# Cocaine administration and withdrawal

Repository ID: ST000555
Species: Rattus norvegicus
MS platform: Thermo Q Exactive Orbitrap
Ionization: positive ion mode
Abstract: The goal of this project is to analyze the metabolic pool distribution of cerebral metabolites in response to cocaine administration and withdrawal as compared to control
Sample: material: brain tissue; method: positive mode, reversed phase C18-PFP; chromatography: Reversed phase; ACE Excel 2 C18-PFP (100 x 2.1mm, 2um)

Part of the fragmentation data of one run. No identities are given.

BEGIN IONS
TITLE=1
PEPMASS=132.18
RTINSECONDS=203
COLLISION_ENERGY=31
86.25 100
END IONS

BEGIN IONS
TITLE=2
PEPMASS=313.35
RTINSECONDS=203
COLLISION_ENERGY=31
204.88 7
296.15 52
304.60 100
END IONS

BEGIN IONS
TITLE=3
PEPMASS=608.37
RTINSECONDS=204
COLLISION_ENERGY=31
590.25 5
591.24 100
END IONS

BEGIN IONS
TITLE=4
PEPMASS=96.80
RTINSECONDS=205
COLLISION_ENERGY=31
55.02 21
56.87 8
67.19 8
69.07 100
79.08 32
END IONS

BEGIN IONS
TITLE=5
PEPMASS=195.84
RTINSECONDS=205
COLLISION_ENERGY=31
154.17 6
164.00 100
177.09 6
178.06 9
END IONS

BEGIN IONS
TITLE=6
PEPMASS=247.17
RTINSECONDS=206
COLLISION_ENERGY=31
144.12 100
203.10 19
229.07 10
END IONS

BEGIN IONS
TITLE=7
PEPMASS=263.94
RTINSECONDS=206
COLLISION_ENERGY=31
178.21 30
217.20 12
218.12 12
221.10 13
223.12 100
230.92 45
231.96 13
235.12 16
245.12 53
246.12 44
247.09 43
248.97 13
254.96 11
264.12 11
END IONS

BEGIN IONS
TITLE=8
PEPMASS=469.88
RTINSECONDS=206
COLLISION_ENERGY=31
396.12 100
397.08 16
423.13 16
424.21 5
451.44 8
452.16 17
END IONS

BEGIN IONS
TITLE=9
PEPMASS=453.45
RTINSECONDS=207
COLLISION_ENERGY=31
209.17 13
210.17 4
226.23 6
336.30 8
435.36 100
436.48 35
END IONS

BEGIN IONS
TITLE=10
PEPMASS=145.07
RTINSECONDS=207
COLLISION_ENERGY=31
85.11 100
86.09 6
103.10 5
127.07 43
END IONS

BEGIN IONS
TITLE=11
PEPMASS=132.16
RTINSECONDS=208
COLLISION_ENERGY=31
86.12 100
END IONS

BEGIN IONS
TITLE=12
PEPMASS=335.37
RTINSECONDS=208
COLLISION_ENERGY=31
318.16 46
326.60 100
END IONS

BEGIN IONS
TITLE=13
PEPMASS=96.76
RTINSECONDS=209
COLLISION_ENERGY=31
55.31 33
69.09 48
79.12 100
END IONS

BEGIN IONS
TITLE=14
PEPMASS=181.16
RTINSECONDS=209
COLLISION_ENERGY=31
133.07 50
134.13 100
135.12 37
136.19 4
END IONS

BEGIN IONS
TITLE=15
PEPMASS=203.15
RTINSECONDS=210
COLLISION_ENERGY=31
155.98 19
159.02 100
160.16 9
166.57 4
184.33 19
185.11 21
186.04 5
END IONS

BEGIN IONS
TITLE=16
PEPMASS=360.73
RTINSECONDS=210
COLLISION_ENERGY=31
218.19 53
221.23 21
276.37 82
301.25 34
302.26 29
303.27 100
312.22 52
313.18 96
314.25 71
316.35 36
317.24 21
341.28 31
342.16 75
343.21 36
END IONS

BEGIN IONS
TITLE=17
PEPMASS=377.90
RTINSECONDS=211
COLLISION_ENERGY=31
135.10 28
269.27 42
331.23 53
332.48 40
333.35 58
334.18 36
344.11 37
346.73 25
349.27 32
359.21 100
360.15 88
361.27 85
362.14 52
368.47 31
END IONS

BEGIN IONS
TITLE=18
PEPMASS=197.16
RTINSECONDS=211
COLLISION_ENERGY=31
123.52 10
124.16 100
151.06 4
163.07 9
164.13 14
165.24 8
166.19 6
168.15 15
169.13 4
170.19 7
178.17 35
179.12 12
180.14 20
END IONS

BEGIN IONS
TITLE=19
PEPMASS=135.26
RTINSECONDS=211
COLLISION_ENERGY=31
89.15 100
135.12 10
END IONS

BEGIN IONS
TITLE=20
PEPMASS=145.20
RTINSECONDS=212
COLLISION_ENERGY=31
85.10 100
86.17 6
103.09 4
127.05 46
END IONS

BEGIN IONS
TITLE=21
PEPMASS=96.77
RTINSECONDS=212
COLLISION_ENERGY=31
55.23 74
67.03 12
69.10 100
79.13 98
97.15 12
END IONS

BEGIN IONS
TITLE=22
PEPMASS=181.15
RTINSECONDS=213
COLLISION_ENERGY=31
132.32 5
133.18 61
134.13 100
135.12 26
148.96 6
END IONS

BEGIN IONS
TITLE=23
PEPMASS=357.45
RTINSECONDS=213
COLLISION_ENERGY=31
340.24 66
348.67 100
END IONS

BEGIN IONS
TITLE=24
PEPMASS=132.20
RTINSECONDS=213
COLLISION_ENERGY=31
86.11 100
END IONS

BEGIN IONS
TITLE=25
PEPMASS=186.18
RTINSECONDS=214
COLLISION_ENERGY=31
110.10 100
111.17 12
126.09 14
138.17 9
139.18 12
140.18 11
151.15 11
154.06 9
157.19 20
158.17 8
167.07 87
168.25 42
169.06 48
170.02 9
END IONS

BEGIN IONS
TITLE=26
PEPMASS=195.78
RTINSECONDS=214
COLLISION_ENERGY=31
89.13 5
133.08 7
135.17 5
137.17 9
138.23 5
149.07 5
151.10 8
154.13 15
163.27 24
164.01 100
168.14 5
177.09 19
178.08 31
179.09 7
END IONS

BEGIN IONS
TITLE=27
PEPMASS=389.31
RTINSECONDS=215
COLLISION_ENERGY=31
312.18 11
313.21 100
314.26 20
324.38 6
325.25 44
326.23 14
343.22 17
344.23 5
370.38 10
371.28 78
372.26 21
END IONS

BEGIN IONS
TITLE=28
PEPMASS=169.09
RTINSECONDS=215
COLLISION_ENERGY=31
107.20 6
109.08 6
123.14 11
137.09 21
141.14 33
150.10 42
151.11 100
152.11 5
END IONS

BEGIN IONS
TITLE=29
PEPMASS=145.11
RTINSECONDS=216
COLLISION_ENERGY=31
85.11 100
86.10 6
103.09 5
127.07 45
END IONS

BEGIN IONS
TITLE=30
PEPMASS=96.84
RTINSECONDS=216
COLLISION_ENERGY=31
55.03 29
57.24 12
68.22 7
69.06 85
79.04 100
80.12 16
96.89 79
END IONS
